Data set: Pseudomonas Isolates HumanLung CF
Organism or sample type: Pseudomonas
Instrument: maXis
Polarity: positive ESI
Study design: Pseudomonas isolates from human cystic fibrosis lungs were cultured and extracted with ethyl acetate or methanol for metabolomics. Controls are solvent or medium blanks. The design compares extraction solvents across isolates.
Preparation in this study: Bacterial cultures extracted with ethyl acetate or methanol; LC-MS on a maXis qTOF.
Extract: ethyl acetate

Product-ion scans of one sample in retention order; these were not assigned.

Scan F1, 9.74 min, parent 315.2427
peak 186.0493 507
peak 192.1834 493
peak 199.7813 589
peak 209.1146 493
peak 245.1241 507
peak 296.3284 507
peak 313.0946 603
peak 313.2084 1000

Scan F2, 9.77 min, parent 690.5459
peak 149.1327 58
peak 237.2131 82
peak 239.2371 64
peak 280.2594 69
peak 282.2786 94
peak 312.2606 56
peak 313.2735 103
peak 549.4877 1000
peak 550.4882 463
peak 551.4991 157

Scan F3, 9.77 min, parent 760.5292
peak 167.9788 451
peak 184.0734 1000
peak 413.2087 410
peak 414.2132 421
peak 441.2357 641
peak 506.2660 264
peak 507.2635 300
peak 757.5208 256
peak 758.0136 308
peak 758.5723 623

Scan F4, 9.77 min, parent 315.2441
peak 165.0027 719
peak 244.8904 813
peak 259.1112 734
peak 259.3002 937
peak 273.0918 594
peak 276.8429 813
peak 296.3316 703
peak 297.1713 1000
peak 313.2080 594
peak 313.3690 609

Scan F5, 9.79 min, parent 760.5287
peak 167.9800 1000
peak 184.0738 950
peak 185.9872 523
peak 299.1916 579
peak 327.2216 776
peak 413.2073 494
peak 435.1878 450
peak 441.2324 629
peak 478.2314 967
peak 758.0262 804

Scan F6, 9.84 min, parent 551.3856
peak 164.1579 1000
peak 169.1948 803
peak 172.1188 770
peak 214.0807 820
peak 260.1306 901
peak 355.2410 803
peak 481.2598 918
peak 481.4142 737
peak 532.5070 820
peak 549.2149 737

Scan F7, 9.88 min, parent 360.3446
peak 123.1209 426
peak 158.9646 713
peak 158.9862 369
peak 164.0712 443
peak 210.1341 385
peak 226.9536 1000
peak 305.1614 426
peak 306.3749 402
peak 341.2943 418
peak 358.2222 541

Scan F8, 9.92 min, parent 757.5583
peak 177.1193 282
peak 184.0747 1000
peak 185.9917 276
peak 327.2287 298
peak 353.2676 276
peak 413.2032 398
peak 425.2593 315
peak 478.2272 437
peak 754.5278 287
peak 755.4443 392

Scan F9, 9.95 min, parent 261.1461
peak 69.9374 328
peak 124.0165 355
peak 129.9077 306
peak 147.0663 744
peak 175.0639 1000
peak 176.0658 272
peak 180.0598 433
peak 188.0710 450
peak 189.0777 461
peak 203.0933 289

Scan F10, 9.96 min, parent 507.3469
peak 226.9489 663
peak 232.1244 650
peak 238.1068 530
peak 365.1982 614
peak 400.2428 675
peak 464.7495 542
peak 466.2261 663
peak 504.2851 578
peak 504.8373 650
peak 505.3296 1000

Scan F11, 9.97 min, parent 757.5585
peak 146.9771 191
peak 164.0048 266
peak 184.0723 1000
peak 305.8700 191
peak 327.2298 191
peak 395.3162 232
peak 443.9702 216
peak 571.4713 261
peak 589.5526 228
peak 755.4525 266

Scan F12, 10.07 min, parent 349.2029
peak 160.1331 442
peak 196.1116 478
peak 218.1798 757
peak 275.1156 423
peak 281.8978 406
peak 311.2385 433
peak 321.8898 406
peak 341.2188 478
peak 346.8799 388
peak 347.1681 1000

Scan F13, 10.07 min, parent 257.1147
peak 69.0584 459
peak 117.8342 361
peak 141.0964 369
peak 171.1076 344
peak 174.0520 328
peak 175.0629 1000
peak 188.0765 344
peak 190.8974 385
peak 204.1355 320
peak 239.1429 385

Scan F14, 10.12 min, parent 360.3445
peak 158.9650 861
peak 226.9527 1000
peak 229.1004 318
peak 242.8865 358
peak 275.3423 338
peak 291.1624 344
peak 313.0453 311
peak 318.3867 331
peak 341.2961 649
peak 358.2139 311

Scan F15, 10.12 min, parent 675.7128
peak 135.0071 105
peak 135.1195 114
peak 240.2303 101
peak 268.2574 101
peak 321.3146 99
peak 338.3413 1000
peak 339.3456 444
peak 340.3500 146
peak 463.2117 105
peak 464.1843 108

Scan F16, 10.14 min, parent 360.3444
peak 96.9304 438
peak 117.9962 600
peak 147.9122 400
peak 158.9628 762
peak 176.8917 610
peak 209.0886 438
peak 226.9525 1000
peak 307.8290 581
peak 341.1747 467
peak 341.3019 695

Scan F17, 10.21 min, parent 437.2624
peak 113.1329 758
peak 149.0230 774
peak 221.1335 758
peak 232.8894 790
peak 317.9861 790
peak 347.8257 1000
peak 360.7375 710
peak 406.2245 903
peak 435.2139 984
peak 435.3420 710

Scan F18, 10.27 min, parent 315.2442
peak 99.8790 342
peak 122.0987 333
peak 184.9084 444
peak 271.0801 481
peak 296.2529 333
peak 312.7988 481
peak 313.1684 454
peak 313.2209 1000
peak 313.3702 370

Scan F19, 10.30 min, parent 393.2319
peak 137.0981 588
peak 149.0225 1000
peak 160.0418 600
peak 228.0056 647
peak 235.1142 518
peak 251.1510 530
peak 301.2844 553
peak 342.0391 565
peak 349.2742 471
peak 388.1053 494

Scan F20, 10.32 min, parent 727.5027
peak 135.0068 1000
peak 184.0727 1000
peak 226.9493 410
peak 304.9074 410
peak 315.1786 430
peak 335.0179 410
peak 642.3516 490
peak 685.4390 940
peak 690.9921 570
peak 723.9376 500

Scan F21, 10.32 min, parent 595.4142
peak 155.0920 607
peak 209.0599 559
peak 257.9661 524
peak 311.1227 512
peak 324.9598 655
peak 335.1781 595
peak 355.2000 548
peak 525.2847 880
peak 526.2982 1000
peak 593.8947 762

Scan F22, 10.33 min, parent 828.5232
peak 226.9513 248
peak 266.0367 275
peak 294.9322 161
peak 427.2815 166
peak 478.2283 211
peak 760.4863 1000
peak 761.4939 418
peak 762.4950 335
peak 826.5583 188
peak 828.5280 664

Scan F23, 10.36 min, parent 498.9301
peak 158.9638 199
peak 226.9506 1000
peak 294.9419 164
peak 295.0856 143
peak 360.3169 104
peak 362.9220 276
peak 437.2292 104
peak 458.9408 147
peak 495.0719 100
peak 496.3235 124

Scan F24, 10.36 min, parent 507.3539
peak 144.0775 828
peak 213.1468 812
peak 215.1062 750
peak 259.1138 687
peak 373.7871 719
peak 423.1292 734
peak 437.2320 1000
peak 437.3956 672
peak 462.5169 812
peak 505.1809 766

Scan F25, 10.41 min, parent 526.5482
peak 248.1201 392
peak 256.9696 752
peak 270.2765 480
peak 271.2928 408
peak 282.1513 464
peak 283.2624 1000
peak 284.2692 600
peak 415.7870 472
peak 476.9062 416
peak 523.2810 632

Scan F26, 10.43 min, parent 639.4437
peak 155.0720 740
peak 217.1013 598
peak 226.9510 1000
peak 243.1499 636
peak 363.9258 701
peak 439.8800 610
peak 447.3390 688
peak 463.4597 701
peak 569.3085 961
peak 602.3998 624

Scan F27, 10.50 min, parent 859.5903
peak 158.9636 778
peak 226.9493 579
peak 227.9603 532
peak 265.9647 492
peak 266.0478 1000
peak 270.9750 405
peak 315.2322 421
peak 401.9445 437
peak 727.4636 437
peak 855.5573 429

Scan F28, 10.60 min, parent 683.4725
peak 252.8788 808
peak 265.2162 630
peak 430.9384 1000
peak 547.4774 986
peak 611.3310 671
peak 612.1528 699
peak 613.3356 863
peak 615.3764 712
peak 665.8498 740
peak 681.6316 699

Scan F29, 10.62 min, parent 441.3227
peak 133.0861 263
peak 158.9615 252
peak 245.0901 252
peak 265.9489 284
peak 271.2968 258
peak 317.6883 268
peak 353.2233 305
peak 406.7221 363
peak 438.2393 1000
peak 439.2480 484

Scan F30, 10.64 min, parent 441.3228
peak 99.0397 622
peak 133.0837 622
peak 333.8172 719
peak 371.1682 647
peak 374.9354 610
peak 438.1545 695
peak 438.2422 1000
peak 439.2375 939
peak 439.3302 939
peak 439.3649 573

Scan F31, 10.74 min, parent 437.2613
peak 127.0348 824
peak 166.1549 676
peak 198.0863 617
peak 252.8772 632
peak 263.9440 676
peak 397.0178 676
peak 434.2940 647
peak 435.1278 617
peak 435.2186 617
peak 435.2705 1000

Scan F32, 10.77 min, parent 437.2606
peak 155.9603 458
peak 159.9687 532
peak 178.9936 500
peak 252.8720 458
peak 267.2057 479
peak 269.0953 447
peak 270.3141 458
peak 277.8801 458
peak 315.2950 532
peak 435.2663 1000

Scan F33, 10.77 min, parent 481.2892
peak 231.0800 83
peak 333.2066 96
peak 358.2247 99
peak 429.4439 85
peak 441.2998 1000
peak 442.2493 83
peak 442.2956 225
peak 461.2907 85
peak 478.7855 85
peak 479.2785 87

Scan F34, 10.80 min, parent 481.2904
peak 252.1258 73
peak 278.8126 95
peak 289.0542 71
peak 384.2145 71
peak 441.2954 1000
peak 442.3006 343
peak 443.3023 83
peak 451.2608 73
peak 478.3195 75
peak 479.2839 92

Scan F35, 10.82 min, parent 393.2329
peak 120.9866 797
peak 149.0249 1000
peak 156.9109 678
peak 183.1003 847
peak 209.0397 1000
peak 291.1046 882
peak 308.2831 678
peak 325.1749 763
peak 366.3287 729
peak 390.2560 611

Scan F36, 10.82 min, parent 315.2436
peak 60.9596 698
peak 175.0627 887
peak 182.1592 1000
peak 186.1225 679
peak 188.0629 811
peak 212.0914 679
peak 213.0167 1000
peak 214.0197 717
peak 273.1248 736
peak 291.8009 849

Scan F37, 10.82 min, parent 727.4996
peak 120.9648 530
peak 132.9390 643
peak 164.0050 520
peak 184.0761 581
peak 310.2704 816
peak 312.2924 541
peak 639.3797 530
peak 682.2282 571
peak 685.4305 1000
peak 686.4258 643

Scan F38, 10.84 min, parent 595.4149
peak 158.9623 904
peak 173.0732 819
peak 184.8871 578
peak 215.1216 590
peak 228.1050 566
peak 257.0724 554
peak 338.3440 590
peak 430.9138 831
peak 525.2866 1000
peak 593.3634 988

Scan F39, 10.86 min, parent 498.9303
peak 140.9641 90
peak 154.1469 114
peak 180.0894 92
peak 226.9517 1000
peak 319.1471 81
peak 362.9234 149
peak 454.3096 83
peak 463.2782 116
peak 497.2438 102
peak 498.9367 111

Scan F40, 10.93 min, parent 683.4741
peak 162.0513 750
peak 226.9549 855
peak 253.1788 724
peak 274.9688 736
peak 284.2774 697
peak 391.1953 724
peak 521.4493 1000
peak 613.3381 815
peak 614.3354 776
peak 680.5290 842

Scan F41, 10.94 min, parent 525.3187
peak 171.0657 546
peak 199.1263 593
peak 265.9633 408
peak 415.1908 481
peak 423.2893 426
peak 441.3288 454
peak 483.1571 584
peak 522.5948 1000
peak 523.2642 417
peak 523.5981 565

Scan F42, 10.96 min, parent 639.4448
peak 155.0719 390
peak 158.9686 415
peak 163.0863 407
peak 284.2656 577
peak 430.9249 407
peak 569.3182 1000
peak 570.3133 528
peak 590.4369 398
peak 636.4218 658
peak 637.3856 504

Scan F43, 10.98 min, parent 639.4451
peak 200.9528 540
peak 226.9490 870
peak 247.2092 560
peak 353.1553 520
peak 375.2010 540
peak 495.4449 530
peak 569.3112 1000
peak 570.9582 680
peak 637.3966 520
peak 637.4907 520

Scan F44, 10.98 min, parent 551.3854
peak 257.1517 515
peak 259.1144 535
peak 268.9647 505
peak 270.2767 495
peak 466.2609 495
peak 481.2607 889
peak 485.2985 505
peak 548.3574 515
peak 549.3210 535
peak 549.4334 1000

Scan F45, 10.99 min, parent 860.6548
peak 161.0929 100
peak 226.9479 231
peak 270.9752 79
peak 296.1912 85
peak 432.8728 85
peak 441.2954 1000
peak 442.3002 323
peak 511.9165 90
peak 722.5480 108
peak 858.5430 93

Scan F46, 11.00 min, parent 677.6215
peak 115.0872 1000
peak 116.0945 398
peak 149.1316 391
peak 165.0869 481
peak 226.9487 526
peak 270.9750 404
peak 346.2090 391
peak 377.3177 545
peak 537.4808 487
peak 613.3481 436

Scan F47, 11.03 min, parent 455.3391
peak 134.0954 500
peak 172.0014 553
peak 267.1830 566
peak 277.0980 513
peak 289.0951 526
peak 315.1544 1000
peak 347.1689 592
peak 351.4233 487
peak 374.1498 684
peak 385.1319 579

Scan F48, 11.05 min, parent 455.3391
peak 123.1343 559
peak 157.1081 619
peak 195.1767 690
peak 226.9495 571
peak 238.1443 535
peak 330.1308 607
peak 350.0520 595
peak 402.3762 559
peak 452.8312 547
peak 453.2372 1000

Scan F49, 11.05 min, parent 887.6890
peak 158.9614 127
peak 226.9494 209
peak 265.9644 196
peak 313.0914 88
peak 313.2745 138
peak 340.0258 76
peak 455.3141 1000
peak 456.3199 367
peak 486.0272 78
peak 885.4785 81

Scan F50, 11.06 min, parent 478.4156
peak 127.1561 436
peak 226.2846 485
peak 293.1770 515
peak 350.3462 446
peak 389.1724 446
peak 403.6703 584
peak 441.2969 1000
peak 441.3536 525
peak 460.2738 446
peak 476.3372 515

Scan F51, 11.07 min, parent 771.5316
peak 158.9608 412
peak 195.0026 185
peak 226.9524 1000
peak 268.9748 123
peak 362.9281 237
peak 430.9073 292
peak 498.9007 417
peak 513.0114 139
peak 566.8820 376
peak 568.9163 128

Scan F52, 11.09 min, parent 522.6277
peak 133.0997 404
peak 226.9523 257
peak 342.1898 312
peak 394.3228 301
peak 440.1600 295
peak 440.2895 257
peak 442.2412 257
peak 455.3194 1000
peak 485.2989 290
peak 485.7811 284

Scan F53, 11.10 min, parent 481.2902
peak 158.9664 170
peak 232.0735 186
peak 275.1841 146
peak 393.1546 146
peak 441.2975 1000
peak 441.3634 263
peak 442.1705 146
peak 442.3041 288
peak 444.2438 158
peak 479.3306 152

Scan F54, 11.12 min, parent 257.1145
peak 147.0724 328
peak 166.9354 345
peak 171.0555 336
peak 175.0619 1000
peak 187.0628 437
peak 203.0935 353
peak 205.9588 395
peak 255.1266 387
peak 255.1647 429
peak 255.1933 345

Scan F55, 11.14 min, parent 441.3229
peak 204.1325 335
peak 317.0780 369
peak 331.3894 342
peak 350.9789 369
peak 371.1615 383
peak 395.1802 349
peak 399.2566 335
peak 421.4048 416
peak 438.2372 1000
peak 439.2773 497

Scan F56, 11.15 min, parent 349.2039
peak 135.0000 404
peak 142.1214 688
peak 146.0692 319
peak 160.1348 312
peak 218.1837 1000
peak 218.9285 276
peak 236.8897 305
peak 262.7524 333
peak 328.1810 298
peak 347.1644 617

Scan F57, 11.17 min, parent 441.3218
peak 111.0434 300
peak 129.9873 294
peak 215.0690 306
peak 217.0577 294
peak 395.2719 306
peak 437.2282 382
peak 438.1904 306
peak 438.2396 1000
peak 439.2426 424
peak 439.3355 476

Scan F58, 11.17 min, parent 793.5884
peak 198.9741 326
peak 313.2694 448
peak 483.2870 384
peak 511.2932 308
peak 537.3039 395
peak 551.5033 843
peak 552.5063 384
peak 617.4939 657
peak 661.8563 320
peak 727.4700 1000

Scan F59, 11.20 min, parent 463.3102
peak 128.1495 710
peak 149.0492 812
peak 226.9484 1000
peak 237.0644 768
peak 253.1253 870
peak 360.8846 826
peak 394.2318 725
peak 419.3221 942
peak 460.1831 812
peak 461.1991 870

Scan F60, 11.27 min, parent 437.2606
peak 147.1197 543
peak 149.0285 840
peak 251.0690 543
peak 338.9478 506
peak 371.1683 556
peak 376.3816 543
peak 394.4138 580
peak 434.2237 543
peak 435.2800 852
peak 435.3509 1000
